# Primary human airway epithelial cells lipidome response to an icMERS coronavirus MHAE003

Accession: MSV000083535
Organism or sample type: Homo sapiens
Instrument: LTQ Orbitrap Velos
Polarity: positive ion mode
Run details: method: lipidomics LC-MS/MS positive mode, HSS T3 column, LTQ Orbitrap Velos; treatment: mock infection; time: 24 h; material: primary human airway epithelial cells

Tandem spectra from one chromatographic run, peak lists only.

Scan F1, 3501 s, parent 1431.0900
#m/z, intensidad
337.319, 403
364.447, 5605
367.253, 407
390.379, 3103
391.415, 1760
462.435, 594
538.387, 507
562.812, 1282
585.722, 501
586.710, 1782
587.685, 3005
588.804, 1506
664.869, 407
678.899, 576
702.922, 3750
703.777, 6006
704.823, 4702
705.846, 1428
710.922, 898
726.761, 3357
727.743, 6592
728.775, 10000
729.803, 8867
734.925, 420
747.092, 814
752.835, 1561
753.702, 731
925.362, 684
926.266, 717
927.153, 1440
928.054, 776
950.202, 1625
951.154, 2734
952.079, 2913
955.033, 652
956.103, 573

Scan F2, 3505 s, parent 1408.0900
#m/z, intensidad
341.411, 445
364.440, 4070
365.425, 3533
465.480, 533
562.265, 534
563.179, 434
563.852, 1930
564.775, 1506
565.877, 613
591.718, 410
685.846, 795
702.807, 3438
703.765, 5186
704.798, 10000
705.815, 6562
706.865, 1405
840.027, 1149
925.985, 1274
927.400, 2292
928.162, 2844
929.260, 2067

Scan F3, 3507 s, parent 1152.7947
#m/z, intensidad
498.428, 1207
566.402, 948
590.106, 406
592.197, 1650
630.697, 814
648.873, 1132
666.939, 10000
676.239, 413
811.125, 4658
820.518, 515
828.737, 4644
873.401, 560
893.019, 482
965.697, 1647
981.030, 485
991.176, 6152
993.230, 2147
1049.152, 546
1118.695, 2192
1121.217, 1471
1123.417, 842
1135.221, 2173
1138.000, 571

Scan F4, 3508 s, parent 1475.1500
#m/z, intensidad
606.022, 411
629.881, 3704
630.773, 10000
631.836, 7104
632.813, 2993
703.743, 1094
704.834, 920
705.850, 408
746.844, 735
770.860, 2671
771.843, 4919
772.884, 7598
773.828, 3665
774.829, 429
994.212, 1119
995.233, 1368
996.094, 1498

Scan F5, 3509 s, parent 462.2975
#m/z, intensidad
308.385, 1010
419.376, 10000
445.256, 1332

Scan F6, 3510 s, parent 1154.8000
#m/z, intensidad
450.960, 721
477.869, 877
480.580, 1738
486.829, 1317
604.903, 1727
648.124, 944
651.288, 5088
657.680, 3828
666.997, 10000
667.963, 1807
669.245, 1106
689.865, 1348
764.497, 1042
770.706, 536
830.126, 5439
831.024, 2930
883.835, 1058
888.890, 2788
933.979, 2057
992.970, 8652
1077.820, 736
1119.221, 2773
1123.085, 1599
1136.386, 2198
1137.079, 1205

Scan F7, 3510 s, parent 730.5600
#m/z, intensidad
184.073, 2471
339.289, 5693
340.293, 10000
341.295, 5415
390.276, 981
391.280, 1616
392.283, 997

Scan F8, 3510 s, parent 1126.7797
#m/z, intensidad
292.136, 605
365.046, 679
466.790, 654
498.678, 1611
524.485, 823
530.756, 1913
584.908, 451
623.629, 763
634.986, 724
641.010, 10000
642.284, 1758
682.905, 1649
793.084, 845
802.976, 4963
880.844, 541
894.902, 1383
921.017, 842
933.993, 2556
965.084, 744
1033.396, 568
1080.614, 1225
1109.312, 1818

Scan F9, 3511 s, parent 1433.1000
#m/z, intensidad
366.418, 975
392.453, 1383
561.845, 874
562.895, 1750
563.834, 966
564.745, 993
587.939, 1703
588.861, 1846
589.881, 1170
590.780, 423
684.877, 521
685.845, 1581
702.816, 3118
703.857, 5610
704.880, 5898
705.932, 3096
712.909, 428
728.823, 3926
729.802, 10000
730.820, 9858
731.879, 4504
950.965, 801
952.098, 3606
953.141, 3230
954.108, 2991

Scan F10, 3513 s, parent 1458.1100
#m/z, intensidad
390.401, 5737
587.890, 1736
588.864, 1531
589.825, 844
615.935, 999
702.758, 543
703.812, 510
706.001, 822
711.818, 905
728.776, 6318
729.856, 10000
730.842, 6318
752.864, 981
753.882, 1066
754.890, 1390
755.887, 881
977.292, 1520
978.084, 1869
979.205, 3350

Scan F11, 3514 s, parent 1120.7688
#m/z, intensidad
247.001, 1003
308.883, 1445
337.412, 10000
339.000, 759
441.832, 1941
469.567, 1930
632.020, 810
780.348, 563
799.052, 1908
806.770, 1125
827.942, 826
940.826, 1126
967.102, 437
1009.378, 517
1068.457, 430
1102.885, 1647
1103.812, 1207

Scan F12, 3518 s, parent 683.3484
#m/z, intensidad
309.366, 7500
340.094, 2175
562.759, 407
584.686, 484
627.683, 446
664.810, 1316
666.355, 10000

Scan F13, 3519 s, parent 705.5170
#m/z, intensidad
184.200, 1406
364.388, 1539
365.419, 2888
366.434, 3359
367.426, 2129
563.806, 1403
564.773, 5400
565.764, 10000
661.627, 467
687.877, 1405
688.810, 1442

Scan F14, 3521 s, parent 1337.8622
#m/z, intensidad
366.191, 472
566.835, 1531
594.802, 1958
648.057, 987
770.938, 1422
772.899, 10000
773.685, 886
816.649, 437
843.971, 798
852.017, 424
973.101, 1111
1021.954, 608
1033.119, 687
1069.523, 504
1250.445, 499
1292.744, 495
1320.347, 3206

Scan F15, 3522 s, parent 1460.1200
#m/z, intensidad
341.405, 748
390.386, 2178
391.396, 3462
392.484, 1901
393.319, 463
587.780, 515
588.850, 604
589.748, 1108
590.761, 621
591.709, 1106
617.847, 2261
630.026, 494
728.888, 3359
729.909, 4116
730.820, 10000
731.785, 6499
732.893, 2281
758.902, 1409
978.336, 1951
979.147, 1774
980.167, 2460
981.287, 1273

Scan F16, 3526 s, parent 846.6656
#m/z, intensidad
104.107, 5947
184.073, 10000
661.599, 597
846.659, 2408

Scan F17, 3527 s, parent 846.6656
#m/z, intensidad
184.175, 456
659.850, 1102
660.858, 1924
661.803, 10000
788.928, 2874
828.907, 809

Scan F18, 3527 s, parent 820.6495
#m/z, intensidad
104.107, 1044
184.073, 10000
255.232, 5527
283.263, 6460
311.294, 5259
820.642, 932

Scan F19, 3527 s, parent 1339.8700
#m/z, intensidad
288.827, 1043
340.655, 1313
566.844, 591
586.918, 1418
631.980, 698
736.512, 1010
752.746, 823
755.522, 815
762.853, 469
770.996, 2382
772.974, 9292
773.914, 10000
775.024, 2056
787.721, 754
788.988, 2524
800.158, 452
886.913, 1288
910.943, 981
972.199, 948
1042.292, 542
1049.212, 1233
1056.869, 917
1115.146, 470
1123.857, 555
1173.181, 947
1250.130, 493
1280.303, 742
1302.140, 706
1322.284, 443

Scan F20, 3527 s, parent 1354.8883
#m/z, intensidad
566.886, 2347
567.857, 1317
701.872, 807
720.866, 414
746.817, 9868
747.911, 1462
771.005, 1478
771.757, 744
773.054, 707
786.974, 1901
788.016, 1539
788.999, 10000
789.982, 3894
923.203, 1124
987.939, 1213
992.919, 505
1214.297, 462
1337.064, 697

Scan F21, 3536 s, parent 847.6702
#m/z, intensidad
184.088, 8589
185.002, 1247
246.155, 1691
262.284, 1239
309.369, 1539
337.338, 523
491.569, 679
539.097, 526
564.585, 697
616.915, 521
660.448, 571
661.787, 1304
662.803, 1018
663.874, 3728
665.760, 2098
707.927, 804
727.913, 499
753.754, 401
763.936, 1071
771.894, 568
773.984, 495
788.757, 1261
789.836, 9102
790.917, 10000
812.953, 825
814.178, 509
817.159, 884
830.827, 9111
831.640, 1714
839.922, 605

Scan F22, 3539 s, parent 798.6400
#m/z, intensidad
184.167, 8667
655.794, 712
656.828, 1337
657.796, 10000
658.504, 554

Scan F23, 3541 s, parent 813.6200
#m/z, intensidad
184.177, 10000
185.065, 1912
630.772, 450
753.776, 1555
754.790, 1917

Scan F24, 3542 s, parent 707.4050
#m/z, intensidad
184.123, 817
322.109, 5132
323.141, 1003
333.403, 2778
351.423, 10000
371.270, 768
441.424, 999
587.654, 2092
588.783, 1038
609.776, 2715
610.706, 1610
663.770, 410
689.831, 2900
690.641, 7300
691.526, 7607

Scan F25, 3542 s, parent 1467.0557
#m/z, intensidad
593.700, 493
634.209, 906
637.468, 661
692.956, 917
718.614, 663
720.677, 6719
721.890, 3335
722.986, 862
734.944, 1647
736.036, 1427
745.663, 1072
746.806, 10000
747.890, 3528
748.964, 948
750.044, 1082
759.502, 461
761.364, 2159
761.988, 756
772.884, 611
788.738, 1495
790.286, 635
801.269, 586
893.331, 445
904.791, 1709
926.974, 503
930.066, 1154
930.968, 850
956.071, 710
975.092, 837
1100.868, 1250
1184.812, 1328
1258.359, 555
1296.500, 849
1394.370, 465
1407.481, 1669
1409.574, 2673

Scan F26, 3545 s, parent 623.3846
#m/z, intensidad
455.198, 2407
511.261, 10000
567.323, 2754

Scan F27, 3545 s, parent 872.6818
#m/z, intensidad
184.106, 1272
685.742, 629
686.951, 956
687.836, 10000
814.101, 782
814.941, 6255
854.929, 1826

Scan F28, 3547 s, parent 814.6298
#m/z, intensidad
184.273, 10000
185.278, 3413
228.247, 1239

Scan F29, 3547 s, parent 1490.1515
#m/z, intensidad
390.424, 449
579.672, 6123
629.772, 5830
630.464, 511
719.427, 682
720.847, 3765
728.889, 1986
744.971, 1478
746.760, 2729
760.880, 596
762.013, 725
762.821, 986
769.864, 1433
770.845, 5068
771.482, 633
773.069, 458
774.129, 493
788.886, 10000
902.836, 437
912.809, 476
1333.051, 1129

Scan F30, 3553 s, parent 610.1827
#m/z, intensidad
149.045, 1543
167.055, 619
221.084, 2537
239.095, 1650
281.051, 1168
285.009, 2881
299.062, 2191
344.976, 479
355.070, 10000
400.985, 899
415.036, 1003
418.995, 853

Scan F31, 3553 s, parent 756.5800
#m/z, intensidad
184.073, 6260
355.066, 564
365.305, 5249
366.308, 10000
367.311, 6392
390.275, 934
391.280, 1498
392.281, 1016
697.509, 498

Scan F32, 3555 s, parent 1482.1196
#m/z, intensidad
365.434, 3181
366.435, 1493
390.336, 7109
391.454, 1786
488.568, 503
587.730, 724
588.781, 995
613.787, 740
614.812, 632
668.928, 1207
710.850, 558
720.975, 605
721.884, 416
728.768, 4504
729.788, 4441
753.890, 764
754.795, 9287
755.763, 10000
789.028, 408
977.146, 1656
978.163, 3008
1003.099, 710
1004.108, 909

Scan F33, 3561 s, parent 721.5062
#m/z, intensidad
184.149, 10000
185.129, 1676
580.850, 2483
581.828, 1035
663.719, 2554

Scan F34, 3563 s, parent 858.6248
#m/z, intensidad
195.026, 1178
196.211, 10000
246.126, 1974
673.915, 3157
717.884, 468

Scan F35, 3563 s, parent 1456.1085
#m/z, intensidad
392.454, 1016
587.781, 1418
702.807, 455
728.854, 10000
754.813, 1395
950.996, 990
977.214, 899
979.191, 616

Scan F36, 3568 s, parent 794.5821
#m/z, intensidad
484.564, 473
609.882, 1522
652.893, 1438
653.877, 7515
663.739, 1693
664.804, 2250
672.020, 947
735.841, 10000
750.855, 717
751.855, 6504
752.606, 455

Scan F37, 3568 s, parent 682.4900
#m/z, intensidad
292.365, 535
478.559, 829
519.780, 455
538.765, 401
542.592, 842
543.618, 753
558.700, 616
575.662, 663
600.722, 536
622.602, 677
625.665, 1105
636.834, 434
665.608, 10000
666.213, 1078

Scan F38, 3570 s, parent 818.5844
#m/z, intensidad
156.138, 10000
184.073, 2974
185.077, 1154
186.077, 979

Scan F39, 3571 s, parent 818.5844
#m/z, intensidad
184.190, 1104
633.087, 1545
633.892, 10000
635.379, 442
663.688, 9175
677.827, 2798
720.903, 972
759.928, 630
775.732, 903
800.977, 1168

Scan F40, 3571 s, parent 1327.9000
#m/z, intensidad
439.386, 601
440.262, 769
495.563, 870
496.582, 1735
497.442, 778
551.563, 1661
552.500, 1229
607.842, 1193
608.585, 2419
609.722, 484
663.769, 5732
664.806, 10000
665.748, 3120
1241.424, 1399
